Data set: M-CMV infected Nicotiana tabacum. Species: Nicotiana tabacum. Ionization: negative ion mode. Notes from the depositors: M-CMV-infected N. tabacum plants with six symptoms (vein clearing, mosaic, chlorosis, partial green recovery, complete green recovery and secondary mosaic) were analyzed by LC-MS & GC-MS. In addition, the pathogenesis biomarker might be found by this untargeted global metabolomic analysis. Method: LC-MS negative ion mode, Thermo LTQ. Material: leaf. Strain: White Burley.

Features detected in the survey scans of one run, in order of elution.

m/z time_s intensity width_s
829.6 40 2.7e3 4
934.2 40 2.6e3 7
331.1 40 2.5e3 3
471.9 40 2.5e3 3
349.1 41 5.4e3 3
305.1 41 5.3e3 2
379.0 41 4.7e3 5
406.1 41 4.5e3 4
381.1 41 4.2e3 3
342.9 41 3.8e3 3
519.9 41 3.7e3 2
736.0 41 3.6e3 4
380.1 41 3.6e3 3
714.9 41 3.5e3 7
845.7 41 3.4e3 3
244.1 41 3.2e3 3
733.4 41 3.2e3 4
629.2 41 3.2e3 4
822.8 41 3.2e3 3
407.2 41 3.0e3 4
94.1 41 3.0e3 5
846.9 41 2.9e3 4
673.8 41 2.9e3 4
432.1 41 2.7e3 4
887.0 41 2.6e3 3
628.3 41 2.5e3 4
850.0 41 2.4e3 3
800.1 41 2.4e3 4
778.1 41 2.3e3 4
618.2 41 2.0e3 4
810.3 41 1.5e3 4
836.7 41 5.7e3 5
229.1 41 5.7e3 2
591.2 41 5.6e3 3
116.2 41 5.1e3 2
342.1 41 4.7e3 2
85.0 41 4.0e3 1
408.1 41 3.9e3 5
390.0 41 3.0e3 3
442.1 41 2.9e3 4
327.0 41 2.8e3 5
545.3 41 2.7e3 7
590.2 41 2.5e3 4
651.0 41 2.4e3 4
582.1 41 2.4e3 3
631.2 41 1.9e3 2
840.0 41 1.8e3 5
389.0 41 5.6e3 4
325.8 41 5.0e3 7
144.1 41 4.6e3 5
351.0 41 4.3e3 3
535.9 41 4.0e3 4
281.1 41 3.5e3 8
755.9 41 3.3e3 2
328.0 41 3.3e3 3
514.1 41 3.0e3 4
344.0 41 3.0e3 3
274.2 41 3.0e3 5
352.1 41 2.9e3 6
318.4 41 2.7e3 3
182.1 41 2.7e3 3
576.2 41 2.6e3 4
347.2 41 2.5e3 3
695.1 41 2.5e3 3
558.1 41 2.3e3 4
563.2 41 2.3e3 5
676.0 41 1.9e3 5
357.2 41 1.7e3 3
786.2 41 1.4e3 3
491.0 42 5.3e3 1
111.1 42 5.1e3 9
193.0 42 4.6e3 13
218.3 42 4.0e3 2
150.1 42 3.8e3 5
363.1 42 3.6e3 3
566.1 42 2.7e3 3
509.1 42 2.5e3 3
569.2 42 2.5e3 4
530.0 42 2.3e3 5
693.3 42 1.3e3 3
228.1 42 5.0e3 5
314.9 42 3.1e3 3
139.0 42 2.1e3 21
320.1 42 2.0e3 3
444.1 42 1.8e3 5
466.1 42 1.8e3 5
703.3 42 1.3e3 2
307.9 43 5.1e3 4
207.1 43 4.6e3 3
321.0 43 4.2e3 3
300.4 43 3.4e3 2
504.0 43 3.0e3 4
550.6 43 2.9e3 5
194.3 43 2.9e3 5
256.2 43 2.8e3 3
489.1 43 2.7e3 5
317.0 43 2.6e3 5
399.0 43 2.5e3 3
505.0 43 2.2e3 5
775.9 43 1.6e3 5
